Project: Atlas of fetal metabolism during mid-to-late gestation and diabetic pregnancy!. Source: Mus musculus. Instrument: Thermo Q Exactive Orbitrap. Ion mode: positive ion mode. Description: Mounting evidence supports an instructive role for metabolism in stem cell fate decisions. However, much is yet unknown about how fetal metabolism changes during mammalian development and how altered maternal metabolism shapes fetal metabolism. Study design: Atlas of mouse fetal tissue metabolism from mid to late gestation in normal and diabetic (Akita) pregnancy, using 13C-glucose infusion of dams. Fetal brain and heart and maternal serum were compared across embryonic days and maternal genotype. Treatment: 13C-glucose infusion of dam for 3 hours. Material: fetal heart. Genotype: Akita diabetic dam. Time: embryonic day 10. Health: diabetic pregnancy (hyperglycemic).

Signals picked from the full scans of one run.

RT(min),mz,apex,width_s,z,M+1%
15.26,166.0466,2.8e4,219,-,-
15.26,136.9502,2.6e4,74,-,-
15.26,218.8959,1.8e4,53,-,-
15.26,162.0709,1.5e4,130,-,-
15.26,422.8661,1.1e4,52,-,-
15.26,212.0546,1.0e4,63,-,-
15.26,244.9029,9.6e3,42,-,-
15.26,180.9044,9.3e3,70,-,-
15.26,126.0530,8.5e3,49,-,-
15.26,196.9674,7.9e3,67,-,-
15.26,140.9594,6.5e3,106,-,-
15.26,384.9058,6.4e3,53,-,-
15.26,212.0788,6.0e3,81,-,-
15.26,240.9191,5.3e3,63,-,-
15.26,222.9468,5.0e3,63,-,-
15.26,102.0135,4.7e3,102,-,-
15.26,395.9989,4.5e3,32,-,-
15.26,178.9691,4.3e3,35,-,-
15.32,120.9728,7.1e4,81,1,13
15.32,162.9294,6.4e4,77,-,-
15.32,296.9265,2.7e4,53,-,-
15.32,212.1799,2.3e4,17,-,-
15.32,340.9162,1.9e4,45,-,-
15.32,406.8880,1.5e4,32,-,-
15.32,222.9215,1.2e4,78,-,-
15.32,260.9127,1.0e4,49,-,-
15.32,146.9258,1.0e4,39,-,-
15.32,202.0690,8.9e3,78,-,-
15.32,160.9017,8.7e3,53,-,-
15.32,242.9112,8.0e3,28,-,-
15.32,198.9623,7.2e3,42,-,-
15.32,284.9278,6.3e3,35,-,-
15.32,344.8932,5.5e3,149,-,-
15.32,239.0145,5.2e3,46,-,-
15.32,536.8643,4.3e3,42,-,-
15.32,380.0220,4.1e3,35,-,-
15.37,144.9278,1.5e5,42,-,-
15.37,202.9221,1.3e5,45,-,-
15.37,186.9445,1.3e5,45,1,12
15.37,164.9304,6.8e4,45,-,-
15.37,184.9204,6.4e4,38,-,-
15.37,218.9491,2.7e4,38,-,-
15.37,212.0640,2.2e4,42,-,-
15.37,362.8980,1.4e4,32,-,-
15.37,262.9382,8.6e3,39,-,-
15.37,161.9992,7.9e3,60,-,-
15.37,306.9288,7.7e3,35,-,-
15.37,188.0274,7.2e3,28,-,-
15.37,462.8591,7.0e3,35,-,-
15.37,260.8807,5.7e3,32,-,-
15.37,324.8603,5.5e3,17,-,-
15.37,290.9110,5.4e3,24,-,-
15.37,392.8557,4.8e3,17,-,-
15.37,252.0257,4.5e3,14,-,-
15.43,226.9368,9.8e4,34,1,12
15.43,268.8937,8.6e4,31,-,-
15.43,186.9124,3.1e4,38,-,-
15.43,182.0241,2.0e4,155,-,-
15.43,362.0237,1.5e4,31,-,-
15.43,204.9229,1.2e4,35,-,-
15.43,328.9103,1.0e4,21,-,-
15.43,284.9204,9.3e3,24,-,-
15.43,280.9116,7.7e3,28,-,-
15.43,264.9339,6.7e3,28,-,-
15.43,328.8848,6.1e3,28,-,-
15.43,246.9234,5.4e3,49,-,-
15.43,384.8799,5.1e3,21,-,-
15.43,118.0527,4.3e3,28,-,-
15.43,202.9339,3.9e3,17,-,-
15.49,292.9087,7.8e4,24,-,-
15.49,358.8805,5.5e4,20,-,-
15.49,308.8863,4.1e4,24,-,-
15.49,398.8732,4.0e4,20,-,-
15.49,374.8578,3.4e4,20,-,-
15.49,226.9048,3.0e4,24,-,-
15.49,530.8153,2.4e4,14,-,-
15.49,414.8504,2.2e4,14,-,-
15.49,266.8974,2.0e4,24,-,-
15.49,402.0164,1.4e4,20,-,-
15.49,480.8216,1.2e4,17,-,-
15.49,396.8758,1.2e4,17,-,-
15.49,352.8760,1.1e4,14,-,-
15.49,294.9061,9.0e3,21,-,-
15.49,424.0243,9.0e3,24,-,-
15.49,310.9126,8.6e3,28,-,-
15.49,270.8945,8.0e3,21,-,-
15.49,418.8470,7.4e3,14,-,-
15.49,163.0298,6.3e3,88,-,-
15.49,228.9104,6.3e3,28,-,-
15.54,171.1495,2.8e5,292,-,-
15.54,464.8452,3.8e4,17,-,-
15.54,570.8109,1.9e4,20,-,-
15.54,444.8517,1.8e4,17,-,-
15.54,356.8979,1.8e4,17,-,-
15.54,546.7934,1.4e4,17,-,-
15.54,440.8781,8.2e3,27,-,-
15.54,113.1080,5.6e3,109,-,-
15.60,168.1235,1.7e4,453,-,-
15.65,142.0059,2.1e4,104,-,-
15.65,140.9975,6.4e3,98,-,-
15.71,895.7866,7.3e4,22,-,-
15.71,105.0428,7.2e4,10,-,-
15.71,979.7704,4.1e4,29,-,-
15.76,128.9918,2.0e5,13,-,-
15.76,128.9141,1.9e5,13,-,-
15.76,74.0973,8.6e4,160,-,-
15.76,256.0593,4.8e4,29,-,-
15.76,864.7853,4.2e4,22,-,-
15.76,72.0817,3.1e4,170,-,-
15.76,843.3065,3.0e4,22,-,-
15.76,875.7774,2.4e4,25,-,-
15.76,228.9516,2.3e4,77,-,-
15.76,969.2803,2.3e4,19,-,-
15.76,812.3050,1.9e4,19,-,-
15.82,168.8873,1.5e5,13,-,-
15.82,811.8040,9.2e4,25,-,-
15.82,937.7775,7.0e4,22,-,-
15.82,696.8215,6.4e4,25,-,-
15.82,873.8057,5.7e4,22,-,-
15.82,801.3154,4.4e4,22,2,147
15.82,70.3158,3.6e4,19,-,-
15.82,759.3235,3.4e4,25,-,-
15.82,917.7680,3.3e4,19,-,-
15.82,718.8041,3.0e4,16,-,-
15.82,665.8213,2.9e4,29,-,-
15.82,539.8477,2.6e4,22,-,-
15.82,166.9753,2.5e4,19,-,-
15.82,79.6471,2.4e4,19,-,-
15.82,296.0519,2.1e4,22,-,-
15.82,77.2047,2.1e4,10,-,-
15.82,896.2880,1.8e4,22,-,-
15.82,634.8209,1.6e4,22,-,-
15.87,128.9486,2.8e5,25,-,-
15.87,676.8125,2.7e5,22,1,8
15.87,621.8579,2.0e5,15,1,11
15.87,968.7788,2.0e5,25,-,-
15.87,674.8399,1.9e5,25,1,9
15.87,663.8490,1.8e5,22,-,-
15.87,128.9684,1.6e5,12,-,-
15.87,168.9404,1.6e5,22,-,-
15.87,758.8223,1.5e5,25,-,-
15.87,705.8401,1.5e5,25,1,16
15.87,769.8132,1.5e5,25,-,-
15.87,601.8484,1.4e5,19,-,-
15.87,747.8314,1.4e5,22,1,18
15.87,128.9472,1.4e5,22,-,-
15.87,685.8308,1.4e5,25,-,-
15.87,842.8051,1.2e5,25,-,-
15.87,128.9434,1.1e5,22,-,-
15.87,853.7958,1.0e5,29,-,-
15.87,926.7872,9.0e4,29,-,-
15.87,760.7949,8.2e4,19,-,-
15.87,782.7773,8.0e4,22,-,-
15.87,186.9570,7.9e4,25,-,-
15.87,104.0089,7.1e4,29,-,-
15.87,831.8137,6.6e4,25,-,-
15.87,234.8240,6.3e4,25,-,-
15.87,484.8962,6.1e4,32,-,-
15.87,234.9084,5.7e4,19,-,-
15.87,212.0332,5.4e4,22,-,-
15.87,720.7764,4.9e4,22,-,-
15.87,780.8042,4.8e4,29,-,-
15.87,915.7967,4.7e4,19,-,-
15.87,844.7763,4.6e4,22,-,-
15.87,206.9438,4.5e4,29,-,-
15.87,990.7595,4.5e4,25,-,-
15.87,296.7853,4.4e4,19,-,-
15.87,675.3413,4.2e4,16,2,42
15.87,948.7679,4.1e4,22,-,-
15.87,717.3322,3.8e4,25,-,-
15.87,885.2973,3.6e4,22,2,153
15.87,581.8387,3.5e4,26,-,-
15.87,497.8563,3.4e4,16,-,-
15.87,664.3503,3.4e4,19,-,-
15.87,475.8744,3.4e4,22,-,-
15.87,88.9786,3.3e4,12,-,-
15.87,957.7865,3.2e4,25,-,-
15.87,250.9335,2.9e4,59,-,-
15.87,623.8298,2.9e4,26,-,-
15.87,168.9345,2.8e4,22,-,-
15.87,833.7846,2.4e4,19,-,-
15.87,184.9616,2.2e4,56,-,-
15.87,286.9290,2.2e4,16,-,-
15.87,84.9639,2.0e4,12,-,-
15.87,101.0038,2.0e4,22,-,-
15.87,950.7417,1.8e4,29,-,-
15.87,274.8796,1.7e4,19,-,-
15.87,380.7042,1.4e4,19,-,-
15.92,592.8300,2.8e5,19,-,-
15.92,738.8130,2.5e5,22,1,15
15.92,822.7957,2.3e5,19,-,-
15.92,486.8402,2.2e5,19,-,-
15.92,147.9984,1.9e5,25,-,-
15.92,105.0429,1.9e5,22,-,-
15.92,530.8304,1.9e5,19,-,-
15.92,552.8119,1.9e5,22,-,-
15.92,614.8122,1.8e5,19,-,-
15.92,590.8575,1.7e5,19,-,-
15.92,862.8146,1.6e5,19,1,10
15.92,727.8220,1.6e5,25,-,-
